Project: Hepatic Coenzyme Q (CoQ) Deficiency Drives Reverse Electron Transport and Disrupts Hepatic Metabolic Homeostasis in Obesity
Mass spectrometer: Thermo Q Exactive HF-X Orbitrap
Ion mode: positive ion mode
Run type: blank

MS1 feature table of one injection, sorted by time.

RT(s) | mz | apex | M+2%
110 | 185.115 | 1.4e4 | -
112 | 171.993 | 4.1e4 | -
112 | 205.170 | 3.8e4 | -
112 | 272.186 | 3.5e4 | -
112 | 328.233 | 3.3e4 | -
112 | 75.101 | 1.5e4 | -
112 | 92.038 | 1.3e4 | -
112 | 352.876 | 1.1e4 | -
112 | 402.883 | 1.0e4 | -
113 | 214.954 | 4.2e4 | -
113 | 253.176 | 2.8e4 | -
113 | 263.911 | 2.2e4 | -
113 | 235.077 | 2.0e4 | -
113 | 241.156 | 1.6e4 | -
113 | 81.521 | 1.3e4 | -
113 | 218.896 | 1.2e4 | -
113 | 281.921 | 1.2e4 | -
113 | 187.945 | 1.2e4 | -
113 | 339.875 | 1.0e4 | -
113 | 210.197 | 9.3e3 | -
113 | 193.170 | 8.0e3 | -
114 | 308.886 | 3.1e4 | -
114 | 182.983 | 1.6e4 | -
114 | 115.087 | 1.5e4 | -
114 | 341.873 | 1.3e4 | -
114 | 189.998 | 1.0e4 | -
114 | 351.100 | 9.5e3 | -
114 | 114.114 | 9.3e3 | -
115 | 316.002 | 2.9e4 | -
115 | 302.869 | 2.4e4 | -
115 | 182.025 | 2.3e4 | -
115 | 368.841 | 2.1e4 | -
115 | 173.992 | 1.8e4 | -
115 | 232.170 | 1.6e4 | -
115 | 262.192 | 1.5e4 | -
115 | 126.022 | 1.5e4 | -
115 | 165.001 | 1.1e4 | -
117 | 444.932 | 3.2e4 | -
117 | 299.970 | 2.4e4 | -
117 | 195.018 | 1.8e4 | -
117 | 133.080 | 1.2e4 | -
120 | 167.049 | 3.2e4 | -
120 | 157.134 | 1.7e4 | -
120 | 215.089 | 1.3e4 | -
120 | 144.998 | 1.0e4 | -
120 | 263.903 | 1.0e4 | -
120 | 454.946 | 1.0e4 | -
121 | 170.129 | 1.9e4 | -
121 | 111.922 | 1.5e4 | -
121 | 157.029 | 1.4e4 | -
121 | 284.973 | 1.3e4 | -
121 | 314.968 | 1.2e4 | -
121 | 115.123 | 1.1e4 | -
121 | 146.948 | 1.1e4 | -
121 | 275.919 | 1.1e4 | -
121 | 160.009 | 1.0e4 | -
121 | 72.082 | 9.1e3 | -
123 | 296.918 | 1.5e4 | -
123 | 182.975 | 1.1e4 | -
123 | 375.851 | 1.0e4 | -
123 | 339.018 | 1.0e4 | -
124 | 144.063 | 9.8e3 | -
124 | 145.046 | 9.3e3 | -
125 | 201.027 | 4.1e4 | -
125 | 172.944 | 3.0e4 | -
125 | 335.168 | 2.4e4 | -
125 | 298.995 | 2.3e4 | -
125 | 496.957 | 1.9e4 | -
125 | 196.145 | 1.5e4 | -
125 | 233.100 | 1.4e4 | -
125 | 484.925 | 1.2e4 | -
125 | 159.008 | 1.1e4 | -
125 | 249.065 | 1.1e4 | -
125 | 142.998 | 1.1e4 | -
125 | 113.060 | 1.0e4 | -
125 | 184.181 | 9.0e3 | -
127 | 291.141 | 2.4e4 | -
127 | 204.016 | 1.7e4 | -
127 | 438.915 | 1.5e4 | -
127 | 360.959 | 1.4e4 | -
127 | 257.960 | 1.4e4 | -
127 | 508.991 | 1.2e4 | -
127 | 211.181 | 1.1e4 | -
127 | 183.012 | 9.9e3 | -
127 | 221.966 | 9.7e3 | -
128 | 402.922 | 3.6e4 | -
128 | 247.004 | 3.3e4 | -
128 | 140.997 | 3.1e4 | -
128 | 181.974 | 2.8e4 | -
128 | 198.971 | 1.9e4 | -
128 | 526.935 | 1.1e4 | -
128 | 231.084 | 9.8e3 | -
128 | 229.236 | 9.2e3 | -
129 | 241.050 | 3.4e4 | -
129 | 247.115 | 3.0e4 | -
129 | 182.026 | 2.6e4 | -
129 | 144.951 | 2.4e4 | -
129 | 139.973 | 2.0e4 | -
129 | 250.892 | 1.6e4 | -
129 | 297.953 | 1.5e4 | -
